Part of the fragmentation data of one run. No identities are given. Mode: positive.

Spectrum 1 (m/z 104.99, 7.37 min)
58.0662 100; 62.9300 10; 64.9287 8; 70.0662 58; 77.9370 8; 81.0873 10
88.0766 71

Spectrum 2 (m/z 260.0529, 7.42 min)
88.0882 4; 113.0605 22; 169.0844 5; 176.0664 33; 177.0703 9; 260.0532 100

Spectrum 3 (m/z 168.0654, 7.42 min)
96.0452 29; 98.0609 10; 126.0555 25; 138.0555 100; 139.0591 5; 144.0327 6

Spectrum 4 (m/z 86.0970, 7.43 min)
53.0033 42; 58.0663 2; 69.0709 8; 79.9667 1; 86.0973 100

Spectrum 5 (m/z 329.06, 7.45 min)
98.9850 48; 107.9676 22; 174.9928 22; 176.0665 5; 176.9899 10; 244.0801 100
245.0837 5; 251.0004 5; 252.9984 9

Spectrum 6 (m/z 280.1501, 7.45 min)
57.0710 6; 59.0615 100; 60.0567 4; 104.9931 11; 149.0238 68; 150.0273 15

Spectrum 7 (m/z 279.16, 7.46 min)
57.0710 13; 59.0615 36; 104.9931 3; 149.0239 100; 150.0269 4; 205.0871 4

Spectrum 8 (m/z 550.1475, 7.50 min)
107.9675 19; 239.0958 3; 244.0800 100; 245.0830 5; 329.0576 77; 330.0606 3

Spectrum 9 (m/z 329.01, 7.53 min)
98.9850 53; 107.9675 19; 174.9927 25; 176.9898 10; 244.0799 100; 245.0830 5
251.0008 5; 252.9979 9

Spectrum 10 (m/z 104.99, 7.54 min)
58.0663 100; 70.0663 75; 88.0765 81; 89.0845 15

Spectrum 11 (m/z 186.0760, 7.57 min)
88.0225 7; 96.0451 4; 97.0292 3; 98.0609 6; 104.9931 15; 109.0292 3
126.0556 24; 138.0555 100; 139.0592 5; 144.0661 36; 168.0661 21; 186.0768 31

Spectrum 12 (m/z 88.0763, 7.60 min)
70.0662 25; 72.0454 7; 72.0818 15; 88.0766 100

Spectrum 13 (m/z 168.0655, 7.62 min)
89.0606 6; 96.0452 29; 98.0609 9; 121.0169 5; 123.9749 4; 126.0555 23
138.0555 100; 144.0327 12

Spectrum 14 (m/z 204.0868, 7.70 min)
84.0454 4; 98.0609 6; 126.0556 27; 138.0555 100; 139.0590 3; 144.0661 27
149.0240 7; 163.9690 9; 168.0662 24; 181.9796 5; 186.0768 13; 204.0873 8

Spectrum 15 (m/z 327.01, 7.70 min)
98.9850 100; 104.9930 4; 174.9928 67; 251.0011 26; 327.0093 4

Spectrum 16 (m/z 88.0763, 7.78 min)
70.0662 25; 71.0695 1; 72.0455 7; 72.0818 18; 88.0766 100

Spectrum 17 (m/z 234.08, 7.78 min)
88.0225 7; 112.0742 14; 144.9935 72; 173.0809 7; 210.8991 6; 217.1080 23
234.0778 100

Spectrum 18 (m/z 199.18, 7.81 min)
74.0974 49; 98.9761 6; 100.0765 17; 111.1177 4; 116.9727 14; 116.9861 9
131.9960 12; 134.9967 7; 152.9700 4; 157.9751 32; 175.9858 100; 176.9872 4
199.1813 54

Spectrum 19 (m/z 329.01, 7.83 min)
98.9850 100; 104.9932 5; 107.9676 13; 174.9928 43; 176.9898 22; 244.0800 58
247.0054 8; 251.0011 9; 252.9976 17; 329.0069 5

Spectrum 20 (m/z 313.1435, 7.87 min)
91.0551 100; 92.0586 5; 149.0238 53; 150.0276 3; 205.0862 3; 272.9700 12

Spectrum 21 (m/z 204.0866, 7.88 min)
84.0453 4; 98.0609 4; 126.0555 27; 138.0554 100; 139.0590 4; 144.0660 27
149.0238 9; 163.9689 7; 168.0660 23; 181.9793 4; 186.0766 13; 204.0872 8

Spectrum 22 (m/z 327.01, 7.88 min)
98.9849 100; 174.9927 76; 251.0008 27; 327.0081 4

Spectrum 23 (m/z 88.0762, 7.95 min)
70.0661 25; 72.0454 8; 72.0818 16; 88.0765 100

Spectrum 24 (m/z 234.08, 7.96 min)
88.0224 6; 112.0740 15; 144.9934 66; 173.0813 7; 210.8991 10; 217.1077 22
234.0777 100

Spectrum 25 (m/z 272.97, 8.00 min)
52.9042 2; 201.1597 3; 203.0331 13; 248.8531 3; 272.9706 100

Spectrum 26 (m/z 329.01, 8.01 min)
98.9850 100; 107.9674 11; 174.9928 42; 176.9898 20; 244.0799 56; 251.0007 8
252.9978 20; 329.0060 4

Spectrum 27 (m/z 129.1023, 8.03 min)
70.0410 7; 74.0973 3; 87.0674 62; 88.0764 5; 112.1002 21; 129.1028 100

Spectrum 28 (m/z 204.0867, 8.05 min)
84.0452 4; 98.0610 6; 126.0555 27; 138.0555 100; 144.0660 27; 149.0239 8
163.9691 5; 168.0661 24; 186.0768 11; 204.0871 6

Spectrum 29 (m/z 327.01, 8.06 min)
98.9850 100; 174.9928 69; 251.0009 25; 327.0086 5

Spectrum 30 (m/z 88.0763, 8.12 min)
70.0662 25; 72.0454 6; 72.0818 11; 88.0766 100

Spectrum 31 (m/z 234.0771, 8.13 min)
88.0222 6; 112.0740 18; 144.9935 75; 155.0707 3; 173.0816 7; 179.1078 3
187.8833 5; 210.8991 14; 217.1080 30; 234.0777 100

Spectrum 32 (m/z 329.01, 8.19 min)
98.9850 100; 107.9676 8; 174.9928 43; 176.9897 17; 244.0801 45; 251.0007 10
252.9981 17; 329.0063 3

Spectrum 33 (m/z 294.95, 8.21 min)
53.9561 2; 53.9586 3; 59.0501 3; 72.0836 3; 85.8836 3; 88.0770 3
141.0509 3; 157.0498 5; 184.0200 30; 203.0918 4; 206.7937 4; 212.8862 4
240.0828 13; 250.9879 11; 269.0367 5; 294.9527 100

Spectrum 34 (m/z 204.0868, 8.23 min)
84.0454 4; 98.0610 5; 126.0556 27; 138.0555 100; 139.0589 4; 144.0661 27
149.0239 9; 163.9688 3; 168.0662 24; 186.0768 13; 204.0875 9

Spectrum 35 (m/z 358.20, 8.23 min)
135.0811 3; 161.0967 12; 191.1073 100; 192.1108 7; 330.9208 27; 358.2022 50

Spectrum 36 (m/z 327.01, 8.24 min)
98.9850 100; 174.9929 71; 251.0010 30; 327.0100 5

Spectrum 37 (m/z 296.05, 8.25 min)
59.0503 5; 88.0766 9; 184.0200 100; 240.0833 52; 250.9890 25; 269.0350 17

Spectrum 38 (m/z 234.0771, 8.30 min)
88.0224 5; 112.0740 16; 144.9935 74; 173.0818 7; 210.9002 5; 217.1078 21
234.0778 100

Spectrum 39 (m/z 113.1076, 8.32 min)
79.0551 1; 95.0612 20; 96.0644 2; 96.0815 1; 113.1081 100

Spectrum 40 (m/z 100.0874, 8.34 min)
59.0615 52; 71.0614 100; 83.0865 6; 100.0877 20

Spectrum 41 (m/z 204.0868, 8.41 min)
84.0454 4; 98.0610 5; 119.9794 4; 126.0556 25; 138.0555 100; 139.0591 4
144.0661 26; 149.0240 11; 163.9690 17; 168.0662 23; 181.9795 10; 186.0768 12
204.0872 9

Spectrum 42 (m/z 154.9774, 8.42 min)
69.9620 5; 95.0612 40; 131.9619 63; 149.9725 100; 154.9778 10

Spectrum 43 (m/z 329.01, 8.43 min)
98.9850 100; 104.9931 14; 107.9676 6; 174.9928 37; 176.9897 15; 244.0798 24
247.0049 12; 251.0022 7; 252.9980 13; 329.0057 3

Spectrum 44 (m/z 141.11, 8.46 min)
56.9658 3; 58.0662 5; 71.0613 3; 74.0974 2; 85.0770 26; 95.0864 2
98.0721 13; 98.9762 25; 99.9798 3; 112.0877 46; 113.0914 2; 116.9866 28
117.9903 4; 119.0196 6; 134.9970 24; 136.0003 4; 137.0300 2; 141.1140 100

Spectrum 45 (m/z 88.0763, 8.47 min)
70.0662 24; 72.0455 7; 72.0818 19; 88.0766 100

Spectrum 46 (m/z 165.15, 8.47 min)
88.1068 42; 101.0089 5; 119.0196 35; 120.0200 3; 124.0248 8; 137.0300 8
142.0354 100; 143.0366 13; 148.1275 43; 160.0459 19

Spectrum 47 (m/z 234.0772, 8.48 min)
88.0224 3; 112.0740 18; 144.9935 69; 173.0816 2; 179.1075 2; 217.1079 25
234.0777 100

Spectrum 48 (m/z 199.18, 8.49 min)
74.0974 28; 98.9762 10; 100.0766 8; 111.1176 4; 116.9727 17; 116.9863 12
131.9960 13; 134.9970 10; 152.9695 4; 157.9752 34; 175.9859 100; 176.9879 5
199.1813 28

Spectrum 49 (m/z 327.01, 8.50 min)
98.9850 100; 104.9928 4; 174.9929 66; 251.0009 29; 327.0093 4

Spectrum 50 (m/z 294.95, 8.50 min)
58.9911 2; 62.0634 3; 70.0856 3; 88.0767 4; 101.0604 3; 157.0506 6
184.0198 19; 203.0920 6; 240.0830 13; 294.9526 100

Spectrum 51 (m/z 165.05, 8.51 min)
88.1068 46; 101.0091 5; 119.0196 31; 124.0249 8; 137.0301 8; 142.0354 100
143.0366 11; 148.1275 46; 160.0461 20

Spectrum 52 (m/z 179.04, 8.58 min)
88.0225 8; 120.9832 5; 138.9932 100

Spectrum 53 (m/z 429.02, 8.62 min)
59.0615 100; 138.9937 8; 361.9632 31; 370.9639 88; 371.9602 9; 402.0067 19
429.0168 5

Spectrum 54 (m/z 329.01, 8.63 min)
98.9850 100; 104.9931 10; 107.9677 3; 174.9929 36; 176.9897 18; 244.0797 11
247.0046 12; 251.0013 8; 252.9978 16; 329.0061 5

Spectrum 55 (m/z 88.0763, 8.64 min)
70.0662 24; 72.0454 8; 72.0818 14; 88.0766 100

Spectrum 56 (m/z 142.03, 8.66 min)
58.0661 11; 71.0613 13; 85.0770 51; 98.0721 30; 98.9759 10; 100.9722 10
101.9506 6; 112.0877 100; 113.0910 10; 116.9864 14; 117.9901 10; 118.9683 6
118.9824 10; 119.0196 54; 134.9969 11; 136.0005 11; 137.0299 15; 137.9709 9

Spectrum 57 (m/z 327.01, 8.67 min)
98.9849 100; 104.9931 4; 174.9927 75; 251.0007 31; 327.0089 6

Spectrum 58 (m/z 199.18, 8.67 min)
74.0974 25; 98.9761 14; 100.0764 8; 116.9727 14; 116.9864 16; 131.9958 13
134.9969 11; 152.9696 4; 157.9752 35; 158.0126 4; 175.9858 100; 176.9881 6
199.1812 26

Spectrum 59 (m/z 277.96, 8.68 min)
57.0709 5; 104.9930 100; 149.0238 43; 157.0499 15

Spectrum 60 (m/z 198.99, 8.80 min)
74.0974 26; 98.9761 9; 100.0764 8; 116.9726 16; 116.9863 12; 131.9958 12
134.9969 9; 152.9698 4; 157.9752 31; 158.0128 4; 175.9858 100

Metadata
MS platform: Q Exactive
Preparation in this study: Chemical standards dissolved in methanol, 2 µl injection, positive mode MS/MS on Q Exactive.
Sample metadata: method: positive mode MS/MS, Q Exactive, 2 µl injection; material: chemical standards of root exudate compounds; run type: standard; extract: methanol
Title: Library of exudate compounds
Accession: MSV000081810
